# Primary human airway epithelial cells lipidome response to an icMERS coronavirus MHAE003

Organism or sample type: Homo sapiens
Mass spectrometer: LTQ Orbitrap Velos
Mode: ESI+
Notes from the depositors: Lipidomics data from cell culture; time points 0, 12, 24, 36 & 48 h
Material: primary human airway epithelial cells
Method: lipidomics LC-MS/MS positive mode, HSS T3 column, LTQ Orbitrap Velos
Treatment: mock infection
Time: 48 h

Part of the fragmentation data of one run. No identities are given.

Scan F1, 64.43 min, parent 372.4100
{352.891, 3.20}, {353.743, 100.00},
{355.651, 7.26}, {356.376, 7.01}

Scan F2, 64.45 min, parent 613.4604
{236.237, 5.10}, {264.269, 100.00},
{265.272, 23.75}, {389.211, 5.86},
{445.274, 47.07}, {496.546, 4.94},
{500.328, 13.50}, {501.336, 58.94},
{539.388, 7.77}, {557.399, 50.15},
{613.462, 17.11}

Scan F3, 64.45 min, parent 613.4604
{445.410, 3.92}, {496.771, 6.93},
{500.760, 3.07}, {501.543, 29.10},
{557.584, 100.00}, {558.452, 3.56}

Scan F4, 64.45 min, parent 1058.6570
{432.499, 32.52}, {448.542, 13.43},
{449.469, 31.01}, {454.472, 11.35},
{471.500, 12.09}, {483.584, 18.53},
{498.545, 100.00}, {605.979, 11.07},
{606.871, 77.15}, {607.750, 56.10},
{750.932, 12.05}, {998.414, 12.55},
{1040.188, 20.14}, {1041.165, 26.44}

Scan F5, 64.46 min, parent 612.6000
{265.138, 53.73}, {355.265, 9.20},
{356.329, 9.59}, {357.295, 11.88},
{426.780, 3.37}, {445.397, 6.13},
{501.539, 34.35}, {554.757, 5.77},
{557.544, 100.00}, {558.184, 8.45},
{593.953, 4.55}, {594.844, 46.27},
{595.773, 11.06}

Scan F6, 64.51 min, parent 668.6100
{228.232, 14.42}, {324.362, 95.84},
{327.349, 30.08}, {352.393, 20.19},
{464.520, 15.14}, {492.550, 15.88},
{496.509, 57.51}, {510.524, 66.13},
{524.540, 65.05}, {538.555, 75.94},
{552.571, 75.48}, {566.587, 67.09},
{580.602, 40.76}, {650.682, 100.00}

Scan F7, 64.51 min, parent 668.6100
{366.448, 8.54}, {478.727, 5.94},
{492.820, 6.73}, {496.693, 15.98},
{506.745, 6.13}, {510.707, 18.44},
{524.752, 15.70}, {538.734, 17.80},
{552.749, 17.85}, {566.790, 17.90},
{580.828, 9.78}, {633.800, 25.66},
{650.900, 100.00}, {651.802, 11.17}

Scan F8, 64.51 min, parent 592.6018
{91.054, 3.02}, {95.086, 7.64},
{97.065, 8.59}, {97.101, 6.60},
{109.101, 7.42}, {111.117, 3.92},
{123.117, 5.30}, {265.253, 7.49},
{293.284, 3.27}, {295.299, 7.68},
{326.341, 3.19}, {564.608, 100.00},
{574.591, 8.91}, {592.596, 50.54}

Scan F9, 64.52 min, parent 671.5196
{325.366, 70.45}, {341.305, 67.41},
{365.306, 99.48}, {387.287, 100.00},
{498.513, 55.61}, {512.530, 49.67},
{526.547, 47.81}, {540.563, 87.01},
{554.582, 89.46}, {568.592, 80.92},
{582.611, 40.61}, {614.477, 59.50},
{615.479, 42.54}, {652.689, 95.69}

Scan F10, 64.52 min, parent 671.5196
{387.437, 27.95}, {498.776, 10.27},
{511.815, 7.08}, {512.833, 8.13},
{539.845, 6.41}, {540.853, 11.06},
{554.823, 15.61}, {568.814, 10.45},
{582.910, 9.79}, {613.693, 11.84},
{614.703, 72.34}, {615.671, 50.69},
{652.939, 100.00}, {653.902, 55.59}

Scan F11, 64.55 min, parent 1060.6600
{457.536, 33.37}, {458.536, 25.15},
{474.544, 25.46}, {483.559, 34.25},
{484.428, 34.59}, {499.549, 100.00},
{500.577, 42.50}, {550.843, 34.18},
{564.904, 19.62}, {722.762, 23.47},
{1029.230, 22.38}, {1042.251, 37.96},
{1043.233, 64.21}, {1044.357, 15.04}

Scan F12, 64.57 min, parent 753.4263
{340.198, 44.26}, {362.233, 6.84},
{378.899, 19.80}, {380.196, 16.83},
{622.911, 18.95}, {697.786, 30.66},
{735.208, 11.16}, {736.456, 100.00}

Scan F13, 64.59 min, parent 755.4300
{340.149, 31.13}, {341.062, 10.58},
{342.156, 14.39}, {365.413, 8.73},
{390.444, 12.24}, {393.455, 13.78},
{624.910, 16.14}, {695.764, 10.51},
{697.817, 6.61}, {698.848, 27.91},
{699.691, 15.61}, {736.804, 17.09},
{737.996, 100.00}, {738.641, 81.93}

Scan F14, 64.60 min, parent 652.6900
{616.879, 4.65}, {634.877, 100.00},
{635.824, 11.26}

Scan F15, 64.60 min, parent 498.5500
{184.206, 5.81}, {240.269, 33.06},
{241.272, 33.35}, {268.300, 44.44},
{269.303, 56.95}, {270.307, 5.83},
{272.295, 5.45}, {273.298, 6.27},
{296.331, 24.79}, {297.335, 40.75},
{353.397, 6.08}, {479.538, 46.42},
{480.542, 11.62}, {498.552, 100.00}

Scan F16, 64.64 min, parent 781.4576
{146.982, 88.92}, {184.072, 8.47},
{382.165, 4.61}, {455.150, 4.55},
{528.588, 3.95}, {594.524, 4.34},
{596.625, 6.23}, {634.647, 11.80},
{635.652, 9.21}, {656.631, 100.00},
{657.634, 73.00}, {719.629, 3.91},
{720.767, 4.46}, {763.745, 4.96}

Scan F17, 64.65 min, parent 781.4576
{390.427, 7.81}, {656.858, 100.00},
{657.872, 59.77}, {721.004, 3.27},
{721.753, 10.82}, {722.753, 5.98},
{724.884, 4.53}, {725.809, 6.00},
{737.810, 6.41}, {762.931, 10.21},
{763.927, 20.53}, {764.786, 3.00}

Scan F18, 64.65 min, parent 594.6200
{534.757, 5.61}, {548.885, 4.06},
{559.813, 3.24}, {564.865, 6.30},
{565.861, 12.26}, {566.833, 7.01},
{575.949, 5.68}, {576.835, 100.00},
{577.759, 17.23}

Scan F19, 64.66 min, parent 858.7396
{164.009, 3.02}, {184.073, 100.00},
{185.077, 19.65}, {186.078, 6.52},
{246.089, 3.96}, {678.667, 4.32}

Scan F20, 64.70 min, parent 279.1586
{149.058, 13.90}, {205.111, 100.00},
{207.227, 3.00}

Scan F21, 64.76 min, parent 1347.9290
{428.383, 41.46}, {647.661, 73.49},
{786.727, 48.80}, {797.346, 35.30},
{804.004, 41.97}, {825.793, 34.11},
{909.771, 45.24}, {983.216, 73.05},
{1022.870, 38.33}, {1115.135, 36.45},
{1178.627, 37.87}, {1216.474, 37.82},
{1314.242, 53.37}, {1330.635, 100.00}

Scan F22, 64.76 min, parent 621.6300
{266.317, 7.07}, {508.792, 5.42},
{561.573, 8.46}, {562.744, 5.51},
{565.706, 8.56}, {575.896, 3.43},
{576.950, 4.40}, {585.836, 6.26},
{589.802, 4.61}, {592.950, 6.47},
{593.812, 22.66}, {602.817, 20.10},
{603.826, 87.80}, {604.835, 100.00}

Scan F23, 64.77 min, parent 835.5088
{146.982, 8.31}, {184.073, 18.19},
{252.268, 12.02}, {264.268, 100.00},
{265.272, 34.20}, {278.283, 10.13},
{282.279, 12.31}, {292.300, 80.03},
{293.304, 27.56}, {310.311, 9.43},
{652.600, 65.43}, {657.673, 8.84},
{776.592, 27.42}, {779.644, 8.15}

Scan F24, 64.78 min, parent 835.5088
{654.904, 100.00}, {655.884, 83.59},
{656.924, 15.65}, {657.868, 15.55},
{672.998, 34.13}, {673.898, 24.06},
{734.036, 12.87}, {735.047, 5.96},
{748.799, 12.87}, {775.344, 6.06},
{776.796, 98.78}, {779.881, 34.13},
{817.047, 16.85}, {817.965, 24.57}

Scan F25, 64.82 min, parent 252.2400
{113.146, 32.71}, {180.911, 100.00}

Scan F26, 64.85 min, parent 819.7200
{184.153, 100.00}, {185.119, 31.05},
{186.155, 11.56}, {355.255, 3.98},
{356.144, 4.25}, {634.820, 13.76},
{801.288, 4.10}, {801.987, 19.24}

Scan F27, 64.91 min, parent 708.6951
{471.302, 4.39}, {485.319, 4.45},
{499.333, 4.03}, {513.350, 4.62},
{527.365, 4.38}, {541.380, 11.36},
{555.395, 3.49}, {569.412, 3.67},
{597.443, 100.00}, {653.505, 72.41}

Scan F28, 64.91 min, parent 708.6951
{597.680, 9.54}, {653.683, 100.00},
{690.874, 5.97}, {691.886, 9.69},
{692.797, 3.50}

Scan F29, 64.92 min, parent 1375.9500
{632.711, 68.36}, {734.412, 52.83},
{773.977, 66.55}, {968.463, 62.35},
{1082.186, 54.05}, {1093.978, 62.89},
{1110.442, 51.66}, {1190.916, 46.70},
{1240.291, 100.00}, {1316.560, 49.00},
{1344.395, 78.71}, {1345.190, 90.04},
{1357.489, 92.72}, {1358.288, 92.29}

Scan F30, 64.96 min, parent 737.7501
{467.665, 8.90}, {551.681, 14.05},
{650.844, 8.69}, {665.847, 8.60},
{677.854, 8.45}, {679.799, 7.88},
{681.042, 6.44}, {681.759, 60.80},
{702.768, 25.92}, {705.951, 8.95},
{709.972, 7.48}, {718.953, 15.60},
{719.925, 100.00}, {720.820, 22.84}

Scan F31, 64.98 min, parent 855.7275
{184.141, 98.63}, {184.847, 5.93},
{630.789, 5.08}, {700.927, 7.43},
{713.909, 7.94}, {714.908, 100.00},
{742.252, 9.23}, {742.966, 45.78},
{743.893, 14.83}, {795.947, 5.06},
{796.940, 17.44}, {837.199, 11.08},
{838.040, 57.13}, {839.050, 4.10}

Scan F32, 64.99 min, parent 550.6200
{492.718, 9.83}, {522.742, 10.82},
{531.780, 23.31}, {532.764, 100.00},
{533.602, 18.37}

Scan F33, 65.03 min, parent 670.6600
{282.279, 20.30}, {283.283, 25.68},
{300.290, 28.58}, {301.293, 28.94},
{324.362, 23.22}, {325.366, 28.96},
{352.394, 24.03}, {353.397, 34.94},
{469.481, 15.78}, {497.512, 28.10},
{609.637, 19.79}, {623.653, 28.80},
{651.690, 35.41}, {652.646, 100.00}

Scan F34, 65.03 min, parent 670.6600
{497.708, 5.85}, {595.884, 3.92},
{609.876, 4.62}, {623.889, 6.23},
{633.894, 5.72}, {634.876, 4.84},
{651.931, 100.00}, {652.858, 67.72},
{653.545, 3.37}

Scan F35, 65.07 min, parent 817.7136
{184.152, 100.00}, {185.133, 13.98},
{633.886, 18.79}, {801.008, 15.62}

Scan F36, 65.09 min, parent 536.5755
{281.234, 23.71}, {503.238, 39.30},
{517.797, 20.80}, {518.725, 90.76},
{519.386, 100.00}

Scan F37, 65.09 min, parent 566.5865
{267.268, 100.00}, {282.315, 5.45},
{300.326, 9.77}, {537.580, 7.12},
{548.575, 12.57}, {566.579, 50.78}

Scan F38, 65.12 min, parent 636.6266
{109.101, 26.77}, {267.269, 26.32},
{281.248, 51.05}, {337.311, 31.47},
{352.395, 76.30}, {354.373, 27.60},
{618.661, 100.00}

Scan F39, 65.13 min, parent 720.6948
{184.114, 32.59}, {451.498, 8.31},
{549.841, 8.80}, {579.736, 12.29},
{593.644, 7.94}, {601.855, 6.74},
{633.919, 13.11}, {644.862, 20.51},
{662.865, 33.59}, {684.903, 7.07},
{685.923, 13.87}, {701.933, 33.28},
{702.950, 100.00}, {703.903, 41.28}

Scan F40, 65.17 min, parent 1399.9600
{548.677, 68.41}, {549.787, 41.16},
{576.713, 38.92}, {578.748, 29.52},
{822.686, 47.12}, {823.755, 88.38},
{824.659, 54.20}, {825.770, 42.26},
{849.772, 31.96}, {850.828, 84.03},
{851.759, 90.77}, {852.676, 100.00},
{853.911, 27.05}, {1382.090, 23.12}

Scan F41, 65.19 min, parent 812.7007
{120.966, 4.39}, {184.073, 100.00},
{207.998, 25.24}, {390.277, 4.18},
{423.383, 21.57}, {605.550, 6.19}

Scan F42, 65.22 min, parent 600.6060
{265.019, 100.00}, {265.878, 3.89},
{391.694, 3.06}, {469.697, 3.44},
{474.657, 4.11}, {478.828, 4.53},
{542.784, 3.39}, {544.716, 3.73},
{564.925, 3.63}, {581.858, 9.48},
{582.800, 26.37}, {583.767, 12.67}

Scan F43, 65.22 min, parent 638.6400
{97.101, 10.18}, {102.055, 4.97},
{111.117, 7.39}, {125.132, 3.15},
{262.253, 6.25}, {283.263, 8.14},
{300.326, 21.80}, {342.300, 3.28},
{356.388, 3.16}, {368.354, 3.53},
{382.368, 5.98}, {424.415, 4.34},
{620.633, 7.20}, {638.638, 100.00}

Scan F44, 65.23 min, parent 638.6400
{344.388, 5.21}, {526.577, 5.43},
{576.833, 6.86}, {578.750, 11.72},
{582.630, 3.72}, {590.864, 3.18},
{592.901, 3.04}, {602.875, 7.00},
{619.970, 21.05}, {620.872, 100.00},
{621.850, 6.69}

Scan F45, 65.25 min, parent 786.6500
{184.143, 22.18}, {184.815, 3.01},
{364.410, 88.53}, {365.128, 9.01},
{392.475, 100.00}, {393.370, 4.70},
{645.930, 3.23}, {768.035, 4.30},
{768.903, 36.30}

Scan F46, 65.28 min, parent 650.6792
{614.883, 4.07}, {631.941, 6.41},
{632.909, 100.00}, {633.905, 6.01}

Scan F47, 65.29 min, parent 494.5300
{476.799, 100.00}

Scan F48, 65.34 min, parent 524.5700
{505.732, 17.87}, {506.748, 100.00},
{507.688, 7.67}

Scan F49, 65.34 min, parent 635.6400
{125.130, 45.45}, {145.074, 81.17},
{164.820, 48.67}, {209.997, 59.35},
{366.340, 100.00}, {367.813, 51.85},
{379.970, 51.72}, {421.887, 51.75},
{579.530, 99.81}

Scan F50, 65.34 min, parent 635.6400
{475.578, 4.09}, {485.890, 4.31},
{575.783, 7.13}, {577.804, 4.27},
{578.688, 6.40}, {579.739, 33.24},
{590.842, 4.88}, {599.855, 9.12},
{603.875, 7.80}, {605.933, 7.12},
{607.889, 4.93}, {616.961, 7.69},
{617.865, 100.00}, {618.817, 26.06}

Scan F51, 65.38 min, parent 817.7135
{184.175, 100.00}, {185.143, 3.07},
{632.763, 12.88}, {676.871, 14.17},
{799.993, 13.39}

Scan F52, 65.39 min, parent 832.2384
{149.045, 35.30}, {167.055, 13.00},
{184.073, 16.52}, {221.084, 39.94},
{225.043, 22.46}, {239.095, 26.27},
{281.051, 28.98}, {285.009, 30.27},
{299.061, 53.37}, {341.017, 13.01},
{344.976, 12.36}, {355.070, 100.00},
{359.028, 31.20}, {415.036, 21.24}

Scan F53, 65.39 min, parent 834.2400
{149.045, 100.00}, {167.055, 35.45},
{221.084, 66.41}, {225.043, 47.90},
{239.095, 45.51}, {281.051, 46.51},
{285.009, 77.20}, {287.006, 27.47},
{299.061, 80.96}, {300.062, 28.25},
{355.069, 61.04}, {356.070, 28.10},
{357.067, 43.70}, {359.028, 39.92}

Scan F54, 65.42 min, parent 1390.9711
{398.346, 16.92}, {543.595, 60.10},
{752.074, 100.00}, {784.851, 42.58},
{787.911, 50.53}, {814.708, 47.00},
{844.910, 24.30}, {866.374, 98.75},
{1026.208, 25.50}, {1056.066, 35.12},
{1196.547, 24.54}, {1314.773, 17.43},
{1316.594, 21.56}, {1335.885, 19.12}

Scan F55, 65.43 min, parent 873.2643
{649.910, 10.19}, {685.772, 10.15},
{688.047, 15.80}, {688.901, 100.00},
{690.000, 65.48}, {702.972, 10.80},
{712.071, 20.06}, {751.938, 10.90},
{812.189, 10.63}, {817.785, 12.40},
{830.104, 14.25}, {838.960, 11.77},
{856.237, 41.04}, {857.141, 51.17}

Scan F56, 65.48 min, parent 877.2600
{576.741, 23.57}, {592.771, 18.07},
{602.761, 18.83}, {689.896, 18.48},
{691.914, 29.60}, {697.124, 32.42},
{698.034, 14.84}, {735.878, 36.53},
{790.207, 17.06}, {817.052, 21.42},
{818.913, 100.00}, {833.961, 47.53},
{858.915, 63.19}, {859.996, 69.85}

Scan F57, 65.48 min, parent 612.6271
{191.208, 22.28}, {355.274, 33.76},
{356.381, 25.68}, {357.260, 53.66},
{505.911, 8.86}, {547.852, 15.00},
{556.766, 8.52}, {559.904, 14.85},
{576.424, 9.06}, {577.892, 17.36},
{579.347, 9.95}, {593.814, 32.73},
{594.856, 100.00}, {595.801, 20.67}

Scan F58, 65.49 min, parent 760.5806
{184.116, 100.00}, {184.845, 14.72},
{364.423, 29.20}, {392.459, 14.54},
{524.832, 4.28}, {703.635, 5.21},
{704.759, 9.65}, {741.986, 18.49},
{742.950, 27.29}, {743.930, 3.22}

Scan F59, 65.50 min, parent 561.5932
{123.133, 4.42}, {137.181, 3.21},
{151.167, 4.33}, {421.669, 3.06},
{477.686, 7.57}, {503.733, 9.82},
{504.663, 7.96}, {505.697, 4.82},
{515.765, 3.19}, {519.743, 4.79},
{525.784, 7.65}, {542.775, 10.20},
{543.755, 100.00}, {544.715, 8.60}

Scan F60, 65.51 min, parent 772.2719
{149.045, 58.89}, {167.055, 21.07},
{184.073, 29.25}, {221.084, 100.00},
{225.043, 80.81}, {227.022, 4.53},
{239.095, 67.53}, {281.051, 28.93},
{285.010, 3.35}, {295.103, 33.72},
{299.061, 50.10}, {313.113, 7.45},
{355.069, 13.73}, {369.121, 13.96}

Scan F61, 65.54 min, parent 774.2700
{149.045, 68.55}, {167.055, 24.34},
{184.073, 88.92}, {221.084, 100.00},
{222.084, 25.20}, {223.081, 24.83},
{225.043, 90.72}, {226.043, 20.65},
{227.039, 25.54}, {239.095, 59.38},
{281.051, 24.96}, {295.103, 18.92},
{299.061, 39.40}, {301.059, 17.91}

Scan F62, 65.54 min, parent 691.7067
{156.119, 13.85}, {536.754, 25.76},
{550.748, 9.21}, {577.810, 8.46},
{633.781, 85.47}, {634.868, 8.94},
{635.774, 39.35}, {644.778, 9.74},
{645.927, 8.45}, {656.006, 15.82},
{656.900, 8.49}, {672.878, 41.43},
{673.875, 100.00}, {674.895, 22.79}

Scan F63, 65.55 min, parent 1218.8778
{561.824, 18.11}, {605.869, 24.10},
{614.722, 52.57}, {615.723, 22.82},
{642.778, 26.51}, {658.828, 31.55},
{685.770, 25.75}, {697.042, 19.79},
{713.362, 19.11}, {880.991, 24.63},
{1158.501, 16.89}, {1187.628, 30.45},
{1200.620, 18.11}, {1201.331, 100.00}

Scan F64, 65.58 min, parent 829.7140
{184.130, 100.00}, {184.850, 5.57},
{688.871, 31.40}, {811.177, 4.14},
{811.997, 34.08}

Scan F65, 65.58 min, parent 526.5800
{507.898, 100.00}, {508.898, 6.91}

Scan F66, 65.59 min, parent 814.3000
{184.131, 97.95}, {185.148, 5.80},
{390.409, 100.00}, {391.424, 92.48},
{392.423, 28.15}, {393.471, 10.47},
{421.775, 7.93}, {629.893, 12.88},
{673.867, 12.35}, {702.943, 7.28},
{755.013, 6.69}, {757.903, 5.47},
{795.914, 83.64}, {797.002, 36.23}

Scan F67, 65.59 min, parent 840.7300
{146.982, 5.18}, {184.073, 100.00},
{207.997, 10.78}, {442.973, 3.43},
{451.405, 3.43}, {525.579, 6.31},
{657.629, 13.34}, {775.550, 3.90},
{781.625, 9.88}

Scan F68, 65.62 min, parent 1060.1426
{174.972, 7.97}, {427.261, 8.22},
{431.302, 42.68}, {445.447, 8.60},
{471.339, 8.44}, {472.330, 11.12},
{473.344, 10.03}, {509.611, 7.38},
{524.575, 91.80}, {536.575, 100.00},
{685.471, 8.06}, {869.739, 7.32},
{942.365, 8.01}, {1021.696, 8.34}

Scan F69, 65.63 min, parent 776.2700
{149.045, 59.08}, {151.041, 19.93},
{184.073, 100.00}, {221.084, 72.51},
{222.085, 30.57}, {223.081, 44.14},
{225.043, 64.45}, {226.042, 23.33},
{227.039, 40.53}, {239.094, 45.21},
{241.091, 39.36}, {297.099, 19.92},
{299.061, 23.65}, {301.059, 30.74}

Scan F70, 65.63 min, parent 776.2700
{221.220, 51.03}, {222.246, 42.19},
{223.202, 50.05}, {295.278, 40.62},
{296.244, 42.31}, {297.197, 53.12},
{369.322, 33.91}, {370.305, 36.06},
{371.256, 77.10}, {372.235, 42.85},
{373.313, 37.04}, {719.838, 46.07},
{758.079, 38.77}, {759.255, 100.00}

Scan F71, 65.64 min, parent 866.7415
{496.787, 10.84}, {524.858, 44.46},
{525.800, 27.98}, {659.853, 12.48},
{681.949, 9.92}, {687.013, 15.49},
{726.071, 8.29}, {779.803, 12.02},
{806.900, 14.50}, {807.901, 81.30},
{809.072, 6.88}, {848.176, 12.19},
{849.026, 100.00}, {849.958, 7.23}

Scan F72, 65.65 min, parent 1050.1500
{524.576, 49.46}, {525.580, 100.00},
{526.583, 49.98}

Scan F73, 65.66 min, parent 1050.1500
{524.806, 67.77}, {525.767, 100.00},
{526.731, 36.18}

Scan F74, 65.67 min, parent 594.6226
{95.085, 4.91}, {109.101, 3.81},
{239.237, 61.13}, {267.268, 100.00},
{295.299, 93.46}, {300.325, 6.96},
{323.330, 47.27}, {328.357, 6.78},
{536.576, 7.96}, {576.607, 8.08}

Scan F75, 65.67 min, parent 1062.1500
{115.097, 7.16}, {431.302, 14.66},
{432.308, 8.33}, {448.261, 16.69},
{459.334, 13.99}, {475.330, 9.96},
{524.576, 100.00}, {525.579, 36.43},
{526.581, 13.24}, {536.574, 16.64},
{537.580, 23.83}, {538.593, 77.15},
{870.683, 6.77}, {1029.760, 7.76}

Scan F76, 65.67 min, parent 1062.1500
{448.496, 6.26}, {476.560, 4.38},
{510.887, 3.18}, {524.844, 88.82},
{525.778, 68.80}, {526.805, 28.47},
{536.738, 20.91}, {537.746, 24.68},
{538.755, 100.00}, {539.447, 4.14},
{1030.184, 8.93}, {1044.017, 6.09}

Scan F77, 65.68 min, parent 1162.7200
{559.697, 35.94}, {560.490, 41.09},
{561.640, 40.62}, {577.703, 33.67},
{579.703, 47.95}, {602.338, 43.80},
{604.603, 100.00}, {605.707, 69.92},
{607.637, 61.67}, {640.108, 73.68},
{640.973, 41.36}, {1132.157, 41.26},
{1146.006, 40.16}, {1146.790, 59.13}

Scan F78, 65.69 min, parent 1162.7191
{535.810, 20.74}, {559.725, 31.32},
{576.748, 30.96}, {600.566, 30.47},
{602.589, 52.29}, {604.623, 100.00},
{637.071, 20.06}, {638.015, 50.88},
{638.874, 21.53}, {652.878, 54.79},
{676.840, 20.42}, {1044.142, 20.14},
{1144.403, 26.03}, {1145.332, 73.34}

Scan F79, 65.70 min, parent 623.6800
{267.268, 72.23}, {268.271, 52.72},
{300.325, 5.07}, {323.331, 90.42},
{324.334, 100.00}, {605.643, 13.13}

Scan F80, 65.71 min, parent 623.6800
{325.156, 5.66}, {355.690, 3.29},
{369.403, 5.86}, {567.663, 5.00},
{593.859, 10.76}, {594.861, 4.92},
{604.881, 25.73}, {605.827, 100.00},
{606.767, 12.77}

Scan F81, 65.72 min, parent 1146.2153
{106.909, 4.06}, {126.018, 3.15},
{267.268, 16.38}, {320.973, 4.02},
{323.329, 16.82}, {365.713, 3.10},
{524.575, 48.02}, {622.648, 100.00},
{626.993, 3.63}, {894.045, 3.33},
{916.591, 3.51}, {997.069, 3.30}

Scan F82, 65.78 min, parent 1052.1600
{268.300, 8.24}, {269.303, 11.58},
{270.306, 4.68}, {296.331, 7.50},
{297.334, 11.37}, {298.337, 6.79},
{507.567, 4.58}, {508.572, 5.89},
{509.577, 3.18}, {524.576, 16.80},
{525.580, 67.87}, {526.583, 100.00},
{527.586, 64.21}, {528.588, 15.97}

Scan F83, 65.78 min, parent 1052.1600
{524.863, 19.74}, {525.827, 72.22},
{526.830, 100.00}, {527.808, 60.89},
{528.795, 13.84}

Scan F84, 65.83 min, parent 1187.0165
{428.701, 26.87}, {560.701, 19.02},
{583.717, 39.65}, {584.567, 100.00},
{600.620, 32.72}, {609.519, 28.68},
{610.693, 27.65}, {626.046, 31.67},
{626.721, 25.27}, {662.989, 26.67},
{1026.111, 20.31}, {1029.134, 25.11},
{1129.333, 20.93}, {1169.234, 96.43}

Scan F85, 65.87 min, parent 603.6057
{477.689, 12.66}, {491.676, 7.23},
{505.708, 10.93}, {519.755, 11.17},
{529.643, 5.40}, {533.691, 8.11},
{545.891, 4.82}, {547.825, 10.16},
{557.857, 4.06}, {567.831, 8.59},
{573.881, 12.65}, {584.869, 6.46},
{585.843, 100.00}, {586.826, 9.69}

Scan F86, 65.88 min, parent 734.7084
{184.163, 100.00}, {437.531, 9.67},
{519.598, 19.05}, {593.739, 7.55},
{658.892, 26.55}, {674.897, 6.39},
{676.875, 32.82}, {677.845, 7.65},
{698.997, 8.24}, {699.922, 18.94},
{702.922, 7.92}, {715.959, 36.44},
{716.958, 84.16}, {717.886, 46.04}

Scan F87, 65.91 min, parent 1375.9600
{520.732, 31.84}, {725.894, 29.10},
{733.866, 58.98}, {773.807, 100.00},
{793.982, 31.20}, {852.321, 38.84},
{1035.083, 40.87}, {1052.814, 36.84},
{1103.937, 30.32}, {1232.323, 44.29},
{1332.404, 38.96}, {1357.430, 43.12},
{1358.400, 67.72}, {1362.001, 36.62}

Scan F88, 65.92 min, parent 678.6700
{620.823, 16.60}, {622.814, 4.22},
{642.865, 3.08}, {659.857, 12.16},
{660.890, 100.00}, {661.831, 12.92}

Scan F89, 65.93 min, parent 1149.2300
{524.762, 8.89}, {525.741, 7.50},
{622.870, 4.00}, {623.954, 13.48},
{624.892, 91.11}, {625.894, 100.00}

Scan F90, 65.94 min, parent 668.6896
{468.705, 6.32}, {607.878, 3.41},
{608.832, 3.62}, {632.869, 3.72},
{634.950, 6.82}, {649.891, 4.73},
{650.884, 100.00}, {651.795, 6.68},
{653.828, 6.60}

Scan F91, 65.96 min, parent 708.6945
{467.655, 6.43}, {482.667, 9.11},
{621.907, 7.15}, {632.892, 13.32},
{645.981, 6.23}, {650.842, 21.79},
{651.660, 22.58}, {652.680, 26.81},
{653.644, 5.80}, {663.688, 10.14},
{672.891, 8.96}, {690.002, 17.47},
{690.895, 100.00}, {691.917, 25.61}
